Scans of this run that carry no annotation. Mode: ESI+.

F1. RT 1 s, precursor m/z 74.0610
74.0610[100%];
72.0818[26%];
56.0506[21%];
55.0552[11%];
57.0346[4%];
57.0583[3%];
58.0298[3%];
60.8182[2%];
57.0709[2%];
65.2100[2%]

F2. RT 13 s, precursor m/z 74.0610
74.0610[100%];
72.0817[23%];
56.0506[19%];
55.0554[5%];
57.0345[5%];
57.0709[2%];
57.0583[2%];
53.5157[2%]

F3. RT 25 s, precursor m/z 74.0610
74.0611[100%];
72.0818[25%];
56.0506[18%];
55.0553[12%];
57.0346[4%];
57.0583[4%];
68.5604[2%]

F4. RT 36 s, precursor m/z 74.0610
74.0610[100%];
72.0818[32%];
56.0506[16%];
55.0552[11%];
57.0345[5%];
58.0298[4%];
57.0584[3%];
57.0708[3%]

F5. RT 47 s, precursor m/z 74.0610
74.0610[100%];
72.0817[26%];
56.0506[16%];
55.0552[13%];
57.0345[3%];
57.0584[3%];
57.0458[2%];
52.2159[2%];
52.4256[2%];
54.4572[2%]

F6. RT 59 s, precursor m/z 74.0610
74.0610[100%];
72.0818[25%];
56.0506[16%];
55.0552[10%];
57.0709[5%];
57.0345[4%];
58.0298[3%];
66.9464[2%];
51.9213[1%]

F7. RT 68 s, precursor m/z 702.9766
344.9749[100%];
362.9860[63%];
265.0099[32%];
228.9889[6%];
246.9997[6%];
545.4638[5%];
283.0179[5%];
216.8112[5%];
101.9185[4%];
52.9186[4%]

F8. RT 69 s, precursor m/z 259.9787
158.0305[100%];
259.9788[16%];
164.9304[11%];
159.0349[4%];
124.9382[2%]

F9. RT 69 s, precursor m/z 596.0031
186.9960[100%];
104.9930[61%];
268.9991[39%];
268.9162[11%];
136.0486[4%];
288.8600[4%];
465.8579[3%];
164.9301[2%];
350.9173[2%];
186.9126[1%]

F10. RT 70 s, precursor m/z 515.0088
186.9961[100%];
104.9931[73%];
268.9989[19%];
187.9998[4%];
214.0068[4%];
268.9148[3%];
372.0219[3%];
164.9299[1%];
186.9129[1%];
136.0483[1%]

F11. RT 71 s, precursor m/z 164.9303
164.9307[100%];
62.9827[35%];
82.9455[10%];
120.0035[8%];
131.0218[6%];
55.9776[4%]

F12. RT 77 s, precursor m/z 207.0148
146.9823[100%];
207.0149[89%];
86.0973[33%];
91.0577[4%];
81.9533[4%]

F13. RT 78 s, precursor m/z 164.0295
120.0037[100%];
62.9828[68%];
164.0296[61%];
148.9648[14%];
162.1130[14%];
80.9489[8%];
118.0798[7%];
104.9929[4%];
120.0810[4%];
103.0396[3%]

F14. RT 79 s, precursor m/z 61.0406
61.0407[100%];
60.0455[21%];
60.0567[12%];
60.0818[4%]

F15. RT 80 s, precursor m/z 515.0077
186.9960[100%];
104.9930[76%];
268.9990[18%];
187.9994[6%];
187.9736[4%];
269.9761[3%];
105.9962[2%];
160.0344[2%];
270.0027[1%];
293.9729[1%]

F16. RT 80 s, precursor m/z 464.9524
136.9408[100%];
160.0349[66%];
219.0836[51%];
135.0036[36%];
191.0412[12%];
120.9667[12%];
138.9387[8%];
302.0470[8%];
164.0293[8%];
202.9699[8%]

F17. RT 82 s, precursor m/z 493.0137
104.9930[100%];
247.0046[73%];
186.9962[17%];
248.0056[14%];
392.0310[5%];
191.0405[5%];
388.0451[5%];
249.0025[5%];
329.0078[4%];
164.0293[2%]

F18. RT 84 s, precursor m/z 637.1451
348.0714[100%];
330.0620[79%];
349.0735[18%];
331.0629[17%];
312.0505[14%];
179.0491[11%];
350.0699[8%];
290.0792[8%];
366.0816[6%];
332.0597[6%]

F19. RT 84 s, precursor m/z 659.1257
352.0446[100%];
370.0537[65%];
330.0738[31%];
353.0451[24%];
371.0541[17%];
334.0336[14%];
223.0125[13%];
530.0718[9%];
335.0298[9%];
354.0424[8%]

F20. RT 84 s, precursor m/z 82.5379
71.0301[100%];
56.0506[35%];
80.0352[23%];
58.9988[17%];
72.0289[12%];
62.0247[12%];
77.0092[8%];
60.0226[7%];
60.9964[3%];
59.9996[3%]

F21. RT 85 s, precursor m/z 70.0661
70.0661[100%];
59.5221[14%];
57.0584[4%];
58.9989[3%];
56.9658[3%];
68.5276[3%];
60.0224[3%];
68.0506[2%];
50.5170[2%];
59.9996[1%]

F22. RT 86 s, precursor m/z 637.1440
348.0715[100%];
330.0622[90%];
349.0731[32%];
350.0693[26%];
331.0623[25%];
312.0497[17%];
332.0586[17%];
179.0489[13%];
290.0804[11%];
313.0495[7%]

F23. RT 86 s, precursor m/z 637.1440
348.0715[100%];
330.0622[91%];
349.0734[62%];
350.0706[52%];
331.0620[48%];
332.0588[43%];
179.0491[16%];
312.0499[15%];
290.0812[12%];
313.0511[12%]

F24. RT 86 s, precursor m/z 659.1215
352.0438[100%];
370.0535[74%];
330.0741[34%];
353.0451[30%];
371.0551[25%];
354.0399[22%];
372.0496[15%];
334.0313[12%];
532.0706[10%];
530.0753[10%]

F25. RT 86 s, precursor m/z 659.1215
352.0443[100%];
370.0535[67%];
353.0442[53%];
354.0410[51%];
372.0515[49%];
371.0548[43%];
330.0731[40%];
532.0674[23%];
531.0670[14%];
223.0132[13%]

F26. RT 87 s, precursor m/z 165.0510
118.0797[100%];
142.0355[70%];
120.0811[45%];
119.0194[43%];
119.9791[18%];
78.9528[15%];
124.0248[15%];
121.0167[14%];
101.0093[13%];
121.9758[13%]

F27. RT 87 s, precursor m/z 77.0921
59.0687[100%];
77.0922[59%];
61.0655[22%];
58.9961[15%];
57.0531[4%];
60.0576[4%];
56.9658[3%];
58.0655[1%];
75.0768[1%]

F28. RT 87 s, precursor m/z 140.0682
119.0194[100%];
101.0091[25%];
137.0300[20%];
98.9762[19%];
116.9864[13%];
124.0247[10%];
134.9970[5%];
68.9981[5%];
56.9658[3%];
97.9586[2%]

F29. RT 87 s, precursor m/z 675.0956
368.0189[100%];
386.0284[38%];
546.0452[32%];
369.0207[12%];
529.0244[12%];
92.0429[8%];
548.0580[7%];
550.0728[7%];
512.0599[6%];
546.1229[6%]

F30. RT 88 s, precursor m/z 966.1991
659.1131[100%];
352.0440[68%];
660.1150[53%];
370.0532[51%];
530.0758[34%];
330.0728[29%];
548.0800[25%];
531.0684[22%];
496.0823[19%];
661.1075[19%]

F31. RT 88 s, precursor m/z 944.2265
348.0721[100%];
330.0610[66%];
349.0738[23%];
331.0621[11%];
312.0521[9%];
179.0484[8%];
290.0802[8%];
637.1393[6%];
366.0825[5%];
350.0700[5%]

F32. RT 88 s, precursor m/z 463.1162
346.0386[100%];
364.0488[23%];
347.0445[11%];
320.0590[9%];
312.0504[8%];
235.0058[7%];
328.0275[7%];
330.0611[6%];
302.0495[5%];
289.0167[3%]

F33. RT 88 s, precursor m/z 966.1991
659.1158[100%];
370.0525[76%];
352.0438[71%];
661.1146[63%];
660.1183[58%];
530.0696[49%];
330.0728[44%];
496.0815[33%];
531.0672[26%];
549.0808[23%]

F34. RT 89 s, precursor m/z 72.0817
72.0818[100%];
55.0553[40%];
57.0584[19%];
56.0506[7%];
56.0587[5%];
53.0396[4%];
58.0617[2%];
57.0346[1%]

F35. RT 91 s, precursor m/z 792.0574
179.0489[100%];
162.0222[60%];
76.0224[40%];
233.0587[36%];
308.0907[22%];
84.0453[7%];
501.8163[6%];
112.0516[6%]

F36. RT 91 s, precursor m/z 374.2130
275.1456[100%];
257.1343[32%];
276.1464[28%];
277.1442[7%];
92.0406[7%];
275.1186[6%];
258.1376[5%];
173.9251[5%];
252.9647[4%];
95.0153[4%]

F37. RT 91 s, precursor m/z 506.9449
136.0623[100%];
97.0291[18%];
316.9078[12%];
298.8969[9%];
348.0704[7%];
410.0253[6%];
376.9063[5%];
200.9339[3%];
330.0587[2%];
392.9163[2%]

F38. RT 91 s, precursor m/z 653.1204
346.0388[100%];
364.0490[26%];
347.0423[15%];
92.0413[7%];
348.0359[7%];
312.0507[6%];
235.0073[6%];
320.0606[6%];
328.0281[3%];
289.0183[3%]

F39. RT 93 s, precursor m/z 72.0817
72.0818[100%];
55.0553[17%];
57.0584[15%];
56.0506[4%];
53.0397[3%];
56.0587[1%];
58.0616[1%]

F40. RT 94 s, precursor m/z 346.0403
346.0388[100%];
235.0065[92%];
301.0167[45%];
330.0599[43%];
289.0175[40%];
245.0261[39%];
191.0167[34%];
235.9901[32%];
312.0500[31%];
253.0165[30%]

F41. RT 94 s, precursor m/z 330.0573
201.0313[100%];
313.0464[77%];
312.0595[74%];
245.0437[52%];
285.0516[46%];
273.0425[27%];
227.0337[27%];
268.0604[25%];
229.0500[24%];
152.0319[24%]

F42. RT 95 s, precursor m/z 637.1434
348.0712[100%];
330.0619[86%];
349.0735[26%];
312.0496[19%];
331.0635[12%];
179.0489[12%];
290.0795[6%];
245.0436[5%];
366.0830[5%];
350.0688[4%]

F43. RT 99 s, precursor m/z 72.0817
72.0818[100%];
55.0553[19%];
56.0506[10%];
57.0584[10%];
56.0586[3%];
57.0346[3%];
53.0396[1%];
58.0615[1%]

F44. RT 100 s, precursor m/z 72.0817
72.0818[100%];
55.0553[22%];
56.0506[9%];
57.0584[8%];
57.0346[3%];
56.0586[1%];
53.0396[1%];
58.0300[1%];
58.0617[1%]

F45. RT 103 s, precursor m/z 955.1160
136.0624[100%];
508.0031[72%];
232.0830[28%];
410.0246[12%];
428.0352[10%];
634.2806[8%];
791.3043[6%];
192.1287[5%]

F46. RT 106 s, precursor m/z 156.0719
109.0639[100%];
60.0577[85%];
138.0491[62%];
63.0184[28%];
107.0661[23%];
110.0718[18%];
156.0721[14%];
68.9981[8%];
91.0405[7%];
133.0501[7%]

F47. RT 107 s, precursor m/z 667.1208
136.0625[100%];
137.0666[24%];
429.0400[14%];
428.0369[14%];
348.0708[12%];
349.0735[12%];
97.0292[8%];
430.0413[8%];
232.0834[7%];
233.0864[5%]

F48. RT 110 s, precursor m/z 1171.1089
136.0624[100%];
428.0374[81%];
232.0833[19%];
348.0704[17%];
97.0292[11%];
429.0373[9%];
92.0423[8%];
444.0918[6%];
524.0586[6%];
474.9975[2%]

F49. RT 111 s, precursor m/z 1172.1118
136.0625[100%];
428.0375[91%];
232.0832[21%];
348.0708[16%];
429.0385[10%];
137.0658[8%];
97.0292[7%];
524.0580[4%];
427.9825[3%];
430.0395[2%]

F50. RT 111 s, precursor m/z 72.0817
72.0818[100%];
55.0553[30%];
56.0506[25%];
57.0583[10%];
57.0345[7%];
53.0396[1%];
59.0919[1%]

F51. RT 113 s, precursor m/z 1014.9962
136.0624[100%];
410.0260[28%];
428.0362[19%];
92.0410[6%];
137.0661[5%];
332.8046[5%];
715.4235[5%];
436.9534[5%];
78.9763[4%]

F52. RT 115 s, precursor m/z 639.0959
136.0625[100%];
410.0268[20%];
428.0356[11%];
97.0292[9%];
348.0706[7%];
137.0659[4%];
399.4445[2%];
501.8308[2%]

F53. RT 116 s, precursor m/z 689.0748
136.0624[100%];
410.0269[26%];
428.0388[15%];
97.0292[8%];
348.0693[8%];
137.0656[7%];
411.0310[3%];
232.0830[2%];
330.0583[2%];
410.7207[2%]

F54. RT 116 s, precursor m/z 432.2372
319.1544[100%];
301.1452[31%];
206.0709[20%];
224.0809[19%];
320.1573[13%];
337.1649[10%];
319.1186[4%];
92.0454[4%];
92.0403[4%];
220.2325[3%]

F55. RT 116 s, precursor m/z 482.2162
351.1229[100%];
256.0495[55%];
238.0394[47%];
352.1242[13%];
112.0507[5%];
220.0279[5%];
194.0498[3%];
257.0540[3%];
278.9395[3%];
70.9110[3%]

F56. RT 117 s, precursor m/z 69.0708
53.0033[100%];
69.0708[42%];
67.0553[18%];
54.0111[9%];
55.0188[8%];
53.0395[6%];
56.9657[6%]

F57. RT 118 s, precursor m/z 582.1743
401.1028[100%];
256.0499[71%];
238.0390[71%];
92.0420[25%];
402.1044[9%];
356.0807[8%];
426.1823[7%];
515.7697[6%];
208.0909[6%];
73.9442[5%]

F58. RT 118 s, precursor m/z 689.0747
136.0624[100%];
410.0271[17%];
428.0372[12%];
97.0293[8%];
348.0722[7%];
137.0656[5%];
411.0291[2%];
92.0433[2%];
232.0846[2%];
330.0609[2%]

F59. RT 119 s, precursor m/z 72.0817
72.0818[100%];
55.0553[31%];
57.0584[11%];
70.0661[9%];
56.0506[3%];
53.0396[2%]

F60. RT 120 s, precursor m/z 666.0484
136.0624[100%];
428.0374[24%];
348.0710[19%];
97.0293[15%];
232.0837[10%];
137.0669[9%];
429.0405[7%];
165.0546[6%];
349.0737[5%];
81.0343[4%]

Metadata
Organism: Homo sapiens
Acquired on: Q Exactive
This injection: material: cultured cells
Data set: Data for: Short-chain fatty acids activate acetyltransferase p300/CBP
